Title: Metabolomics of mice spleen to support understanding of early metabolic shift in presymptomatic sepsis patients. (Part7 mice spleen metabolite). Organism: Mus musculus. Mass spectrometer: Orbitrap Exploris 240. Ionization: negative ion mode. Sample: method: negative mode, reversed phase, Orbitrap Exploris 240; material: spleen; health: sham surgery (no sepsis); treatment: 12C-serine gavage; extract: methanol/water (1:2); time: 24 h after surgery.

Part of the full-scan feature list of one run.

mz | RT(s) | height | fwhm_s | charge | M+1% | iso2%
167.928 | 520 | 7.0e5 | 66 | - | - | -
213.915 | 520 | 4.3e5 | 67 | - | - | -
238.875 | 521 | 3.7e5 | 60 | - | - | -
248.904 | 521 | 3.4e5 | 64 | - | - | -
411.305 | 528 | 1.3e7 | 3 | 1 | 27 | 4
457.311 | 528 | 1.1e7 | 3 | 1 | 27 | 5
68.996 | 528 | 2.1e6 | 6 | - | - | -
556.228 | 528 | 1.9e6 | 4 | 1 | 47 | 10
479.293 | 528 | 1.3e6 | 4 | 1 | 31 | 5
525.299 | 528 | 1.1e6 | 3 | 1 | 31 | -
546.199 | 528 | 1.0e6 | 4 | 1 | 36 | 26
823.618 | 528 | 6.7e5 | 3 | 1 | 60 | 16
511.230 | 528 | 5.3e5 | 3 | 1 | 32 | -
547.281 | 528 | 4.6e5 | 4 | 1 | 35 | -
536.171 | 528 | 4.0e5 | 4 | 1 | 44 | 58
447.282 | 528 | 3.8e5 | 3 | 1 | 27 | 32
474.302 | 528 | 3.8e5 | 3 | 1 | 22 | -
625.223 | 528 | 3.7e5 | 4 | 1 | 28 | 32
102.949 | 529 | 4.0e5 | 229 | - | - | -
309.174 | 532 | 2.6e6 | 4 | 1 | 15 | 2
532.020 | 536 | 1.1e6 | 3 | 1 | 36 | 21
521.991 | 536 | 4.5e5 | 3 | 1 | 42 | 54
145.931 | 537 | 2.4e6 | 90 | - | - | -
311.169 | 538 | 4.0e6 | 7 | 1 | 19 | 5
68.996 | 539 | 1.2e6 | 2 | - | - | -
353.200 | 544 | 2.0e6 | 4 | 1 | 17 | 4
68.996 | 545 | 1.4e6 | 8 | - | - | -
436.132 | 545 | 8.9e5 | 4 | 1 | 20 | 24
446.161 | 545 | 7.2e5 | 4 | 1 | 21 | -
472.109 | 545 | 5.4e5 | 4 | 1 | 21 | 59
393.250 | 545 | 3.7e5 | 5 | 1 | 24 | -
125.873 | 551 | 1.5e6 | 93 | - | - | -
421.227 | 551 | 3.3e6 | 4 | 1 | 23 | 4
397.227 | 551 | 9.4e5 | 4 | 1 | 21 | -
68.996 | 556 | 1.5e6 | 20 | - | - | -
398.072 | 556 | 6.8e5 | 4 | 1 | 20 | 54
408.101 | 556 | 3.9e5 | 4 | 1 | 19 | 30
441.253 | 557 | 6.7e5 | 4 | 1 | 22 | -
485.279 | 561 | 4.4e5 | 4 | 1 | 24 | -
293.179 | 566 | 1.7e6 | 3 | 1 | 14 | 5
100.934 | 566 | 2.7e6 | 81 | - | - | -
325.184 | 567 | 4.6e6 | 7 | 1 | 19 | 4
145.931 | 567 | 2.6e6 | 44 | - | - | -
68.996 | 568 | 1.2e6 | 9 | - | - | -
68.996 | 578 | 1.3e6 | 8 | - | - | -
68.996 | 587 | 1.1e6 | 7 | - | - | -
68.996 | 595 | 1.2e6 | 9 | - | - | -
337.206 | 597 | 6.4e5 | 4 | 1 | 18 | -
68.996 | 598 | 1.1e6 | 4 | - | - | -
606.039 | 599 | 4.5e5 | 3 | 1 | 42 | 27
145.931 | 601 | 3.1e6 | 22 | - | - | -
339.200 | 602 | 1.9e6 | 7 | 1 | 22 | 5
68.996 | 603 | 1.3e6 | 15 | - | - | -
328.099 | 603 | 3.1e5 | 4 | 1 | 23 | -
145.931 | 610 | 2.8e6 | 8 | - | - | -
381.232 | 616 | 4.2e5 | 5 | 1 | 23 | -
145.931 | 618 | 2.6e6 | 6 | - | - | -
68.996 | 623 | 1.1e6 | 11 | - | - | -
145.931 | 626 | 2.7e6 | 5 | - | - | -
68.996 | 643 | 1.2e6 | 20 | - | - | -
100.934 | 646 | 2.5e6 | 51 | - | - | -
145.931 | 650 | 2.9e6 | 28 | - | - | -
68.996 | 654 | 1.2e6 | 12 | - | - | -
145.931 | 657 | 2.8e6 | 10 | - | - | -
125.873 | 666 | 1.5e6 | 76 | - | - | -
100.934 | 666 | 2.6e6 | 22 | - | - | -
68.996 | 675 | 1.2e6 | 20 | - | - | -
145.931 | 677 | 3.1e6 | 25 | - | - | -
68.996 | 689 | 1.1e6 | 23 | - | - | -
68.996 | 702 | 1.1e6 | 13 | - | - | -
100.934 | 706 | 2.9e6 | 15 | - | - | -
145.931 | 707 | 2.9e6 | 29 | - | - | -
68.996 | 720 | 1.1e6 | 2 | - | - | -
68.996 | 724 | 1.2e6 | 15 | - | - | -
125.873 | 726 | 1.5e6 | 20 | - | - | -
100.934 | 726 | 2.6e6 | 14 | - | - | -
145.931 | 728 | 3.1e6 | 13 | - | - | -
145.931 | 732 | 3.1e6 | 4 | - | - | -
68.996 | 742 | 1.1e6 | 12 | - | - | -
125.873 | 743 | 1.5e6 | 25 | - | - | -
68.996 | 752 | 1.1e6 | 4 | - | - | -
68.996 | 757 | 1.0e6 | 3 | - | - | -
68.996 | 764 | 1.1e6 | 7 | - | - | -
100.934 | 766 | 2.8e6 | 32 | - | - | -
145.931 | 767 | 3.1e6 | 20 | - | - | -
145.931 | 777 | 3.1e6 | 3 | - | - | -
68.996 | 780 | 1.1e6 | 24 | - | - | -
454.135 | 781 | 3.4e5 | 7 | 1 | 29 | 68
464.164 | 781 | 3.1e5 | 7 | 1 | 24 | 32
145.931 | 785 | 2.9e6 | 7 | - | - | -
100.934 | 787 | 2.3e6 | 16 | - | - | -
125.873 | 796 | 1.5e6 | 38 | - | - | -
68.996 | 803 | 1.1e6 | 9 | - | - | -
125.873 | 807 | 1.5e6 | 27 | - | - | -
145.931 | 807 | 3.4e6 | 33 | - | - | -
68.996 | 814 | 1.1e6 | 24 | - | - | -
100.934 | 820 | 1.8e6 | 3 | - | - | -
125.873 | 831 | 1.4e6 | 12 | - | - | -
68.996 | 838 | 1.1e6 | 18 | - | - | -
100.934 | 840 | 1.4e6 | 3 | - | - | -
145.931 | 842 | 3.1e6 | 10 | - | - | -
100.934 | 847 | 2.6e6 | 4 | - | - | -
145.931 | 850 | 3.4e6 | 7 | - | - | -
100.934 | 850 | 1.7e6 | 3 | - | - | -
125.873 | 850 | 1.5e6 | 9 | - | - | -
101.941 | 856 | 4.0e5 | 365 | - | - | -
68.996 | 864 | 1.5e6 | 18 | - | - | -
412.192 | 866 | 1.0e6 | 11 | 1 | 31 | 6
100.934 | 866 | 3.4e6 | 29 | - | - | -
474.193 | 868 | 3.4e5 | 14 | - | - | -
145.931 | 868 | 3.0e6 | 23 | - | - | -
68.996 | 868 | 1.4e6 | 6 | - | - | -
68.996 | 873 | 1.3e6 | 5 | - | - | -
68.996 | 879 | 1.1e6 | 3 | - | - | -
68.996 | 881 | 1.1e6 | 5 | - | - | -
100.934 | 885 | 2.7e6 | 6 | - | - | -
68.996 | 888 | 1.1e6 | 7 | - | - | -
68.996 | 895 | 1.1e6 | 7 | - | - | -
